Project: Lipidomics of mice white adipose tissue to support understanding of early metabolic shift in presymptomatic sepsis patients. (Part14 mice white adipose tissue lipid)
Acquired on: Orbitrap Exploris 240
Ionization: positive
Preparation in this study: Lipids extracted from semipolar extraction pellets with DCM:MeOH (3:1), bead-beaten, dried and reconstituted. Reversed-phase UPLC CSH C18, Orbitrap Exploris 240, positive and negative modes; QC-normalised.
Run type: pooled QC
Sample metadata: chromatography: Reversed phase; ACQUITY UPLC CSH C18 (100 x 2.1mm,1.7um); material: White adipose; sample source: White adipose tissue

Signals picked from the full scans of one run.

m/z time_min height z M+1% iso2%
1062.253 13.14 1.6e6 1 60 -
1117.229 13.14 1.2e6 - - -
785.653 13.14 1.1e6 - - -
682.541 13.14 1.1e6 - - -
1282.215 13.14 9.7e5 1 83 98
1117.318 13.14 9.1e5 - - -
666.604 13.14 8.5e5 - - -
389.397 13.14 7.2e5 - - -
1206.365 13.14 6.2e5 - - -
1141.248 13.14 6.2e5 - - -
1190.315 13.16 7.5e6 - - -
638.572 13.16 7.4e6 1 46 -
313.274 13.16 6.4e6 - - -
834.257 13.16 5.7e6 - - -
1058.256 13.16 5.6e6 1 84 -
1254.188 13.16 5.5e6 1 119 -
651.145 13.16 5.5e6 1 65 57
835.258 13.16 5.3e6 1 78 41
593.514 13.16 5.0e6 1 54 -
652.588 13.16 4.7e6 1 47 -
1310.251 13.16 3.8e6 1 115 -
663.454 13.16 2.8e6 1 36 -
1224.325 13.16 2.7e6 1 74 35
1222.326 13.16 2.2e6 1 96 -
677.466 13.16 1.7e6 1 51 -
680.480 13.16 1.5e6 - - -
969.310 13.16 1.2e6 1 55 -
1224.250 13.16 1.1e6 - - -
955.263 13.16 8.5e5 - - -
1256.278 13.16 7.3e5 - - -
1236.264 13.16 6.4e5 1 97 -
819.189 13.16 6.3e5 - - -
575.504 13.17 8.3e6 1 45 -
966.316 13.17 2.2e6 1 86 -
952.263 13.17 2.1e6 - - -
1200.218 13.17 1.5e6 - - -
684.204 13.17 1.5e6 1 60 30
1057.287 13.19 4.1e6 - - -
1075.110 13.20 5.1e6 - - -
225.043 13.20 4.9e6 - - -
268.072 13.20 3.2e6 - - -
1087.324 13.20 2.8e6 - - -
360.362 13.20 1.6e6 - - -
285.010 13.21 8.0e6 - - -
1075.428 13.21 7.6e6 - - -
1099.321 13.21 7.6e6 - - -
371.101 13.21 7.6e6 1 33 -
445.120 13.21 6.2e6 - - -
429.089 13.21 4.8e6 - - -
268.082 13.21 4.6e6 - - -
268.332 13.21 4.1e6 - - -
227.022 13.21 3.7e6 - - -
268.581 13.21 3.6e6 - - -
341.018 13.21 3.5e6 - - -
268.322 13.21 3.3e6 - - -
268.830 13.21 3.1e6 - - -
430.089 13.21 3.0e6 - - -
227.449 13.21 2.9e6 - - -
268.823 13.21 2.9e6 - - -
266.999 13.21 2.4e6 - - -
1073.504 13.22 7.1e6 - - -
308.026 13.22 3.5e6 - - -
1098.320 13.22 3.3e6 - - -
1113.334 13.23 7.5e6 - - -
1028.286 13.24 4.5e6 - - -
788.616 13.24 2.9e6 - - -
990.235 13.25 6.6e6 - - -
1002.287 13.25 3.8e6 - - -
814.633 13.25 3.7e6 1 34 -
840.647 13.25 2.4e6 - - -
818.278 13.25 2.2e6 - - -
339.289 13.26 7.3e6 - - -
337.274 13.26 7.0e6 1 27 -
835.258 13.26 5.8e6 1 68 41
624.236 13.26 4.9e6 1 61 41
1148.307 13.26 2.6e6 1 66 99
1255.190 13.26 2.5e6 - - -
1086.321 13.26 2.4e6 - - -
801.590 13.26 2.3e6 - - -
890.315 13.26 2.0e6 - - -
664.457 13.26 1.9e6 - - -
678.603 13.27 7.3e6 1 47 -
834.257 13.27 5.8e6 - - -
662.572 13.27 3.8e6 1 42 -
1104.175 13.27 3.7e6 - - -
876.304 13.27 3.3e6 1 81 -
1010.327 13.27 2.9e6 - - -
680.480 13.27 2.5e6 - - -
1088.325 13.27 2.3e6 - - -
1010.253 13.27 1.8e6 - - -
389.397 13.27 1.2e6 - - -
1049.204 13.28 6.2e6 - - -
1105.174 13.28 4.7e6 1 83 -
1160.233 13.28 2.6e6 1 115 87
772.571 13.28 1.5e6 - - -
702.567 13.28 1.4e6 - - -
1028.177 13.28 1.3e6 1 103 -
692.619 13.28 1.3e6 - - -
1122.218 13.28 1.0e6 - - -
1223.248 13.30 2.3e6 1 79 -
832.610 13.30 2.0e6 - - -
1236.262 13.30 1.7e6 1 114 -
810.598 13.30 1.7e6 - - -
1352.405 13.30 1.7e6 1 108 -
850.625 13.30 1.4e6 - - -
1256.280 13.30 1.3e6 - - -
803.475 13.30 1.2e6 - - -
779.242 13.30 1.1e6 - - -
817.605 13.30 1.0e6 - - -
952.262 13.31 3.2e6 1 89 82
799.668 13.31 2.7e6 - - -
775.907 13.31 1.6e6 - - -
802.247 13.31 1.4e6 - - -
1226.246 13.31 7.5e5 - - -
803.706 13.31 7.4e5 - - -
1012.266 13.32 7.8e6 1 95 92
1222.326 13.32 5.8e6 1 120 -
632.525 13.32 5.4e6 1 40 -
773.654 13.32 2.8e6 1 51 -
1117.339 13.32 2.1e6 - - -
772.681 13.32 1.9e6 - - -
757.226 13.32 1.9e6 - - -
637.486 13.32 1.7e6 - - -
785.581 13.32 1.3e6 - - -
750.558 13.32 1.3e6 - - -
888.650 13.32 9.2e5 - - -
973.205 13.32 8.4e5 - - -
1174.286 13.32 8.2e5 - - -
1026.282 13.33 4.8e6 1 91 -
1029.281 13.33 2.8e6 - - -
1007.167 13.33 1.1e6 - - -
1280.383 13.33 1.0e6 - - -
950.705 13.33 9.4e5 - - -
823.481 13.33 8.3e5 - - -
536.613 13.34 7.5e6 1 36 -
642.546 13.34 2.7e6 1 41 -
1003.286 13.34 1.1e6 - - -
774.458 13.34 1.1e6 - - -
813.683 13.34 1.1e6 - - -
776.615 13.34 1.0e6 - - -
1235.250 13.34 9.9e5 - - -
793.697 13.34 9.1e5 - - -
846.626 13.34 8.6e5 - - -
811.602 13.34 7.2e5 - - -
869.643 13.34 7.2e5 - - -
596.526 13.35 2.0e6 1 49 -
601.480 13.35 1.2e6 - - -
814.226 13.35 9.9e5 - - -
1181.191 13.35 8.9e5 - - -
1271.238 13.35 8.6e5 - - -
628.500 13.35 7.5e5 - - -
808.261 13.35 6.8e5 - - -
983.259 13.36 3.0e6 - - -
982.258 13.36 2.8e6 - - -
1311.250 13.36 2.0e6 1 106 73
667.528 13.36 1.9e6 - - -
1179.194 13.36 1.3e6 - - -
822.605 13.36 1.2e6 - - -
622.541 13.37 2.4e6 1 62 -
663.575 13.37 2.0e6 - - -
627.496 13.37 1.0e6 - - -
799.592 13.37 1.0e6 - - -
804.930 13.37 7.4e5 - - -
801.475 13.37 6.6e5 - - -
964.302 13.38 3.3e6 1 96 -
936.269 13.38 2.3e6 1 73 75
816.216 13.38 1.2e6 1 81 -
775.574 13.38 9.7e5 - - -
739.552 13.38 7.6e5 - - -
1027.179 13.39 3.0e6 - - -
1256.188 13.39 2.9e6 - - -
1076.234 13.39 2.7e6 - - -
1310.251 13.39 1.6e6 - - -
950.285 13.39 1.5e6 - - -
777.233 13.39 1.4e6 - - -
815.213 13.39 1.2e6 - - -
565.567 13.40 2.6e6 1 39 -
1254.190 13.40 2.0e6 - - -
1238.264 13.40 1.9e6 - - -
951.288 13.40 1.5e6 1 96 -
658.541 13.40 1.2e6 - - -
598.541 13.40 1.2e6 - - -
723.533 13.40 1.1e6 - - -
1020.556 13.40 8.8e5 - - -
1189.335 13.40 6.3e5 - - -
1050.157 13.41 5.3e6 - - -
1162.284 13.41 4.4e6 1 97 99
1133.275 13.41 4.2e6 - - -
1132.275 13.41 3.6e6 - - -
1049.150 13.41 3.4e6 - - -
638.656 13.41 1.8e6 1 58 -
970.310 13.41 1.3e6 1 58 -
716.583 13.41 1.3e6 - - -
682.279 13.41 1.1e6 - - -
1159.179 13.41 8.9e5 1 94 -
1448.359 13.41 6.8e5 - - -
1072.235 13.42 8.6e6 - - -
1086.251 13.42 8.1e6 1 104 104
1051.152 13.42 5.9e6 1 64 48
802.632 13.42 4.4e6 1 39 -
1178.297 13.42 4.2e6 1 74 -
1028.180 13.42 3.4e6 1 83 54
1065.133 13.42 3.0e6 1 99 94
748.621 13.42 2.2e6 1 35 -
1099.217 13.42 1.9e6 - - -
1011.166 13.42 1.2e6 1 60 -
467.446 13.42 9.0e5 - - -
851.661 13.42 7.4e5 - - -
1328.208 13.42 6.8e5 1 125 -
1142.206 13.42 6.7e5 - - -
834.121 13.42 6.7e5 - - -
1407.204 13.42 6.2e5 - - -
1043.774 13.42 6.1e5 - - -
1254.282 13.44 5.6e6 1 54 -
938.128 13.44 2.5e6 1 78 53
826.633 13.44 2.3e6 1 62 -
1257.189 13.44 2.2e6 - - -
937.128 13.44 2.1e6 - - -
794.312 13.44 1.7e6 1 69 63
1077.234 13.44 1.2e6 - - -
1071.217 13.44 1.0e6 - - -
804.484 13.44 8.9e5 - - -
1212.267 13.44 8.9e5 - - -
1257.280 13.44 7.3e5 - - -
683.501 13.44 6.4e5 - - -
662.572 13.45 4.9e6 - - -
799.669 13.45 4.3e6 1 58 16
817.192 13.45 3.7e6 1 82 77
780.591 13.45 3.4e6 1 52 -
800.268 13.45 2.1e6 1 73 60
1148.308 13.45 2.0e6 1 94 102
1269.238 13.45 1.9e6 1 84 55
1222.248 13.45 1.8e6 - - -
702.568 13.45 1.5e6 - - -
1117.355 13.45 1.4e6 - - -
1239.263 13.45 1.3e6 1 81 -
804.593 13.45 1.1e6 - - -
668.531 13.45 8.2e5 - - -
608.525 13.45 7.2e5 - - -
1034.380 13.46 4.8e6 1 104 92
722.529 13.46 1.3e6 - - -
776.231 13.46 1.3e6 - - -
1178.192 13.46 1.2e6 - - -
953.302 13.46 9.9e5 1 91 -
778.232 13.46 8.9e5 - - -
1280.388 13.46 6.9e5 - - -
891.211 13.47 2.3e6 1 65 74
972.294 13.47 2.1e6 1 39 -
644.562 13.47 1.9e6 1 49 -
1024.360 13.47 1.4e6 1 84 76
801.163 13.47 1.3e6 1 76 90
629.511 13.47 1.3e6 - - -
649.518 13.47 1.0e6 - - -
627.535 13.47 9.4e5 - - -
670.540 13.47 6.7e5 - - -
624.557 13.48 2.8e6 1 42 -
368.425 13.48 7.9e5 - - -
853.262 13.48 7.4e5 - - -
554.176 13.48 6.6e5 - - -
852.269 13.49 1.7e6 - - -
708.512 13.49 1.5e6 1 54 -
832.294 13.49 1.2e6 - - -
728.265 13.49 1.2e6 1 62 -
989.186 13.50 5.7e6 - - -
1005.167 13.51 5.9e6 1 101 92
877.160 13.51 2.8e6 1 88 75
1010.251 13.51 2.6e6 1 94 -
1141.206 13.51 2.4e6 1 77 39
1180.294 13.51 2.0e6 1 53 -
1166.280 13.51 1.9e6 1 57 -
774.636 13.51 1.5e6 1 59 -
950.202 13.51 1.5e6 1 83 49
985.371 13.51 1.2e6 - - -
904.334 13.51 8.9e5 1 77 -
814.338 13.51 8.9e5 - - -
1405.207 13.51 7.6e5 1 102 -
1118.223 13.52 7.0e6 1 95 88
1176.294 13.52 5.0e6 1 85 -
1084.344 13.52 4.9e6 1 99 94
1175.284 13.52 2.8e6 - - -
1155.183 13.52 1.3e6 1 109 99
1102.193 13.52 1.2e6 - - -
1160.264 13.52 1.1e6 1 65 -
1058.255 13.53 6.6e6 - - -
802.248 13.53 2.6e6 1 82 71
634.540 13.53 2.2e6 1 43 -
1174.287 13.53 1.7e6 - - -
1063.257 13.53 1.1e6 - - -
1089.338 13.53 7.6e5 - - -
1284.275 13.54 4.1e6 1 108 -
1447.159 13.54 3.5e6 1 114 93
1297.343 13.54 2.9e6 - - -
746.630 13.54 2.0e6 - - -
1340.335 13.54 1.8e6 1 115 101
949.198 13.54 1.5e6 - - -
1344.239 13.54 1.5e6 1 108 -
1192.238 13.54 1.4e6 1 112 -
1104.192 13.54 1.1e6 1 78 61
741.196 13.54 1.1e6 1 58 -
1206.296 13.54 9.5e5 - - -
1327.307 13.54 7.2e5 - - -
709.540 13.55 4.3e6 1 47 -
760.645 13.55 3.8e6 1 57 -
945.200 13.55 3.7e6 1 80 75
931.218 13.55 2.9e6 1 78 -
1446.159 13.55 2.4e6 - - -
725.511 13.55 2.1e6 - - -
732.614 13.55 1.7e6 - - -
658.540 13.55 9.3e5 - - -
1012.310 13.57 8.0e6 - - -
1387.193 13.57 4.1e6 1 114 104
1386.193 13.57 2.8e6 - - -
1444.253 13.57 2.1e6 1 60 -
1442.258 13.57 1.4e6 - - -
1060.255 13.58 8.3e6 1 56 37
1059.256 13.58 6.6e6 - - -
758.222 13.58 1.9e6 - - -
759.223 13.58 1.5e6 1 67 -
890.233 13.59 8.2e6 1 84 47
889.232 13.59 7.9e6 - - -
908.279 13.59 3.8e6 - - -
967.151 13.59 3.2e6 - - -
993.331 13.59 2.9e6 - - -
730.574 13.60 4.8e6 1 53 -
429.089 13.61 6.0e6 1 35 -
445.120 13.61 3.4e6 - - -
852.250 13.61 1.7e6 - - -
268.979 13.62 7.7e6 - - -
1370.363 13.62 5.0e6 1 132 -
227.450 13.62 3.2e6 - - -
415.037 13.62 2.5e6 - - -
341.018 13.62 2.4e6 - - -
299.062 13.63 8.4e6 1 33 27
1148.109 13.63 7.4e6 - - -
1173.339 13.63 5.4e6 - - -
371.101 13.63 4.9e6 - - -
1131.308 13.63 4.5e6 - - -
286.587 13.63 3.9e6 - - -
286.837 13.63 3.6e6 - - -
287.336 13.63 3.1e6 - - -
287.077 13.63 3.0e6 - - -
308.026 13.63 2.3e6 - - -
287.327 13.63 2.1e6 - - -
269.978 13.63 1.8e6 - - -
1187.353 13.64 6.9e6 - - -
225.043 13.64 4.6e6 - - -
287.086 13.64 3.1e6 - - -
286.827 13.64 2.2e6 - - -
835.667 13.65 6.6e6 1 44 -
1347.237 13.65 2.1e6 - - -
1199.220 13.66 3.4e6 1 60 -
892.216 13.66 2.8e6 1 72 -
696.239 13.66 1.9e6 - - -
1161.341 13.66 1.7e6 - - -
1177.284 13.67 6.0e6 1 69 47
1298.342 13.67 6.0e6 1 71 -
981.333 13.67 5.8e6 - - -
980.332 13.67 5.6e6 - - -
1296.343 13.67 4.6e6 1 99 -
817.193 13.67 4.4e6 - - -
809.651 13.67 3.7e6 - - -
819.192 13.67 2.9e6 - - -
983.330 13.67 2.8e6 - - -
662.608 13.67 2.4e6 - - -
891.215 13.67 2.3e6 - - -
1156.185 13.67 2.3e6 - - -
1175.284 13.67 2.1e6 - - -
1155.186 13.67 1.9e6 - - -
1026.359 13.67 1.8e6 - - -
850.252 13.67 1.5e6 - - -
945.200 13.67 1.1e6 - - -
1162.280 13.68 5.0e6 1 100 95
1118.224 13.68 4.8e6 1 112 85
1176.286 13.68 4.7e6 - - -
1141.205 13.68 2.1e6 - - -
1001.288 13.68 2.1e6 1 57 -
1025.363 13.68 1.6e6 - - -
1238.267 13.68 1.4e6 1 48 -
1103.194 13.68 1.0e6 - - -
1158.183 13.68 1.0e6 1 112 -
1161.268 13.68 6.6e5 - - -
586.541 13.70 6.0e6 1 40 -
636.557 13.70 3.8e6 1 45 -
1160.002 13.70 3.8e6 1 84 -
551.503 13.70 3.7e6 1 42 -
607.470 13.70 3.0e6 1 31 -
722.629 13.70 2.8e6 1 60 -
678.567 13.70 2.5e6 1 44 -
1084.344 13.70 2.3e6 1 105 86
641.512 13.70 1.7e6 - - -
1024.362 13.70 1.5e6 - - -
1225.249 13.70 9.2e5 - - -
692.619 13.70 8.1e5 - - -
1349.236 13.70 7.9e5 - - -
1255.194 13.70 7.5e5 - - -
1023.379 13.70 6.8e5 - - -
911.278 13.71 1.9e6 1 53 -
708.614 13.71 9.9e5 - - -
666.567 13.72 7.1e6 1 47 -
735.554 13.72 5.3e6 - - -
